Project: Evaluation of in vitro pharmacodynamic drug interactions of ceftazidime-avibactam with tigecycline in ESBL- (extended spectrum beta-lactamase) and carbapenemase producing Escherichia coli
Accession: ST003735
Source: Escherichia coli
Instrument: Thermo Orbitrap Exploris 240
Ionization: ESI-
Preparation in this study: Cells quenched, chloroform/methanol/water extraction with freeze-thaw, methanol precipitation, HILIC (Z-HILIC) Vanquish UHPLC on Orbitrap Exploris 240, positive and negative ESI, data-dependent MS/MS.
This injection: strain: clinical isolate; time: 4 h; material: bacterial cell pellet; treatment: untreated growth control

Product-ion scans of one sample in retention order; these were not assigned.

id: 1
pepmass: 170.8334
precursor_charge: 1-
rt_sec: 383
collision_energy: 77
Mz: [53.8969, 79.9268, 85.0669, 170.8336]
intensity: [8, 8, 7, 1000]

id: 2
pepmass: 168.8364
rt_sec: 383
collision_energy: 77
Mz: [44.9011, 70.8788, 133.1507, 168.8365]
intensity: [19, 19, 17, 1000]

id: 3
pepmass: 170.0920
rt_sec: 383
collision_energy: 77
Mz: [44.1634, 45.2708, 52.2922, 52.8279, 56.7940, 72.0093, 75.5141, 132.7372, 147.7440, 153.0660, 170.0925]
intensity: [149, 136, 137, 163, 171, 737, 147, 188, 152, 1000, 796]

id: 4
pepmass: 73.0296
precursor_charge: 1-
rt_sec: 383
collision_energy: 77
Mz: [73.0296]
intensity: [1000]

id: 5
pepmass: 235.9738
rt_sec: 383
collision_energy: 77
Mz: [56.9310, 59.0139, 83.0730, 154.0577, 204.1536]
intensity: [89, 1000, 93, 406, 90]

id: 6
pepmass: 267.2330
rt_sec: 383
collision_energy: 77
Mz: [266.0587, 267.2327]
intensity: [93, 1000]

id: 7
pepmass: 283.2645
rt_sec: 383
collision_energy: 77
Mz: [84.0701, 283.2637]
intensity: [83, 1000]

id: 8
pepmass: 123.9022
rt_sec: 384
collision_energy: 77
Mz: [45.2572, 45.8814, 47.5028, 53.4311, 96.9366, 123.9023]
intensity: [63, 63, 55, 61, 57, 1000]

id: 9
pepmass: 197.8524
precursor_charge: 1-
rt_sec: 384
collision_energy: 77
Mz: [45.9936, 61.9885, 197.8527]
intensity: [31, 1000, 39]

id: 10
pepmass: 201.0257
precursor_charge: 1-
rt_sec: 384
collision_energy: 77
Mz: [59.0139, 61.9883, 157.0356, 201.0263]
intensity: [1000, 82, 65, 42]

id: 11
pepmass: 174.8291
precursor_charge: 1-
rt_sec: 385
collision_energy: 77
Mz: [47.2802, 53.3757, 113.8424, 120.6385, 174.8286]
intensity: [25, 23, 26, 25, 1000]

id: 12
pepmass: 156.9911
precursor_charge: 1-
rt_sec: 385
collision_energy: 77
Mz: [46.8360, 46.8918, 51.1095, 59.0140, 67.3064, 78.5476, 124.9437]
intensity: [50, 56, 51, 1000, 55, 51, 52]

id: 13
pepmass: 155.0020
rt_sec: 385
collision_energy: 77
Mz: [48.9989, 56.0721, 58.9996, 111.0675]
intensity: [1000, 437, 426, 415]

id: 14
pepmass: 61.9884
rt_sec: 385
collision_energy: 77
Mz: [45.9935, 61.9885]
intensity: [71, 1000]

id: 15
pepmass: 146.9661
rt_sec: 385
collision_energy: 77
Mz: [45.9936, 61.9884]
intensity: [40, 1000]

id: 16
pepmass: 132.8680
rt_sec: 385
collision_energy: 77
Mz: [49.9876, 71.7495, 99.1612, 132.8680]
intensity: [19, 19, 19, 1000]

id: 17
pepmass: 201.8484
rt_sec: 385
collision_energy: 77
Mz: [45.9936, 59.0139, 60.0174, 61.9885, 99.9934]
intensity: [61, 508, 56, 1000, 38]

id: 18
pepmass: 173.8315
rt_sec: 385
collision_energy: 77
Mz: [61.9885, 74.9728, 85.9746, 173.8324]
intensity: [310, 202, 207, 1000]

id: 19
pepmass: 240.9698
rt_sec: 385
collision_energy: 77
Mz: [56.6710, 59.0139, 81.3862, 164.6492, 183.1880]
intensity: [57, 1000, 59, 64, 67]

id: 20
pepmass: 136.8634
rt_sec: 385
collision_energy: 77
Mz: [51.9991, 136.8629]
intensity: [58, 1000]

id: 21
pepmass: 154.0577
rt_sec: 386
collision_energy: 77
Mz: [47.9995, 105.0510, 154.0580]
intensity: [1000, 21, 49]

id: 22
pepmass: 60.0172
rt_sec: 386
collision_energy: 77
Mz: [60.0173]
intensity: [1000]

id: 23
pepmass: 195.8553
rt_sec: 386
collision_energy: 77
Mz: [45.9935, 61.9885]
intensity: [36, 1000]

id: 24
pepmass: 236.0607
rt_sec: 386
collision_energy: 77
Mz: [59.0139, 154.0579, 169.9681, 171.2095]
intensity: [1000, 195, 112, 89]

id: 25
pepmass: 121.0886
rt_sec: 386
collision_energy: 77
Mz: [52.4442, 67.2911, 113.3646, 121.0889]
intensity: [77, 64, 61, 1000]

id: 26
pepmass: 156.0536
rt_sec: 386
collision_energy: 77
Mz: [49.9953, 57.9760, 61.9707, 74.9258, 91.0490, 126.9590]
intensity: [1000, 168, 154, 133, 137, 136]

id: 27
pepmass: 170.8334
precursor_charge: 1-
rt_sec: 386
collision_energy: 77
Mz: [170.8336, 171.0688, 171.1383]
intensity: [1000, 9, 10]

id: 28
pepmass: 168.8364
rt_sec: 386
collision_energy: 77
Mz: [123.1417, 168.8366]
intensity: [16, 1000]

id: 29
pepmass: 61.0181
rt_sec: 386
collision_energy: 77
Mz: [61.0182]
intensity: [1000]

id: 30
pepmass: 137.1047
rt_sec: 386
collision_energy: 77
Mz: [93.0347, 104.0967, 137.1047]
intensity: [25, 17, 1000]

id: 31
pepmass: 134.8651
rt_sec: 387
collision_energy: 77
Mz: [46.2582, 134.8656]
intensity: [18, 1000]

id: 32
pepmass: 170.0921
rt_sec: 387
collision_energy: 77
Mz: [72.0093, 145.1859, 153.0656, 170.0927]
intensity: [715, 222, 1000, 637]

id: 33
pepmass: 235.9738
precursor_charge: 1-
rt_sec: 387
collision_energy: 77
Mz: [59.0140, 68.0785, 154.0577]
intensity: [1000, 78, 164]

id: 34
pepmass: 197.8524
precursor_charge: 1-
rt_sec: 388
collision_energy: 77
Mz: [45.9935, 61.9884, 197.8516]
intensity: [36, 1000, 39]

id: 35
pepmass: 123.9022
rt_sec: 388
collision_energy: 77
Mz: [45.6261, 63.2123, 111.6563, 123.9022]
intensity: [52, 57, 54, 1000]

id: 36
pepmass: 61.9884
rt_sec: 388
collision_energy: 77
Mz: [45.9935, 61.9885]
intensity: [64, 1000]

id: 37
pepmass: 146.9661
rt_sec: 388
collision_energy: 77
Mz: [45.9935, 61.9884]
intensity: [38, 1000]

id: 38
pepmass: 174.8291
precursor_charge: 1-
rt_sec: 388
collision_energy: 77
Mz: [41.9084, 71.5064, 88.5353, 167.6781, 174.8286]
intensity: [32, 24, 27, 28, 1000]

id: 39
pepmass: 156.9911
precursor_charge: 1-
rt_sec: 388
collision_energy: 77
Mz: [42.8672, 45.2359, 50.9283, 53.2727, 59.0139]
intensity: [58, 56, 61, 61, 1000]

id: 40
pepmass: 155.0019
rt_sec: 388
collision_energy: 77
Mz: [44.8815, 70.1994, 106.3654, 127.6993]
intensity: [1000, 973, 935, 979]

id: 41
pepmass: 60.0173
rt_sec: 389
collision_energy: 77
Mz: [59.0140, 60.0173]
intensity: [5, 1000]

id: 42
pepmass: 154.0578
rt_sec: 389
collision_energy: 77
Mz: [47.9995, 154.0582]
intensity: [1000, 38]

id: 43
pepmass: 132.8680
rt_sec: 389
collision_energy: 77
Mz: [92.9462, 102.7078, 110.8880, 114.7269, 120.7569, 132.8680]
intensity: [19, 18, 16, 17, 18, 1000]

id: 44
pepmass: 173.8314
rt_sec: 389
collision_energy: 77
Mz: [43.3167, 46.2381, 46.9758, 54.3583, 61.9883, 66.4148, 173.8318]
intensity: [260, 218, 272, 226, 261, 238, 1000]

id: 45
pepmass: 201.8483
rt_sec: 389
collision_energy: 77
Mz: [45.9934, 59.0139, 60.0171, 61.9885, 82.9026]
intensity: [36, 386, 54, 1000, 31]

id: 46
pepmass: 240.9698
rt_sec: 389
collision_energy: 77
Mz: [54.7646, 59.0139, 68.4541, 157.0374, 176.6886]
intensity: [99, 1000, 95, 77, 92]

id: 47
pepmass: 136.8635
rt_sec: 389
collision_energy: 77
Mz: [85.0821, 114.9341, 136.8629]
intensity: [53, 54, 1000]

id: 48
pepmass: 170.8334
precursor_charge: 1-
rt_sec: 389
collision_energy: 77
Mz: [41.9495, 125.4602, 170.8335]
intensity: [7, 10, 1000]

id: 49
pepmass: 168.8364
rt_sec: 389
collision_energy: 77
Mz: [136.0682, 147.1401, 168.8365]
intensity: [18, 15, 1000]

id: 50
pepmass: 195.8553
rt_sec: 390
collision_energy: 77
Mz: [45.9937, 61.9885, 195.8560]
intensity: [37, 1000, 28]

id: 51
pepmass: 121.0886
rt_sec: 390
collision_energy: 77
Mz: [41.8045, 49.5041, 52.8559, 60.4573, 63.0334, 70.6640, 84.2629, 121.0886]
intensity: [81, 93, 92, 81, 85, 86, 81, 1000]
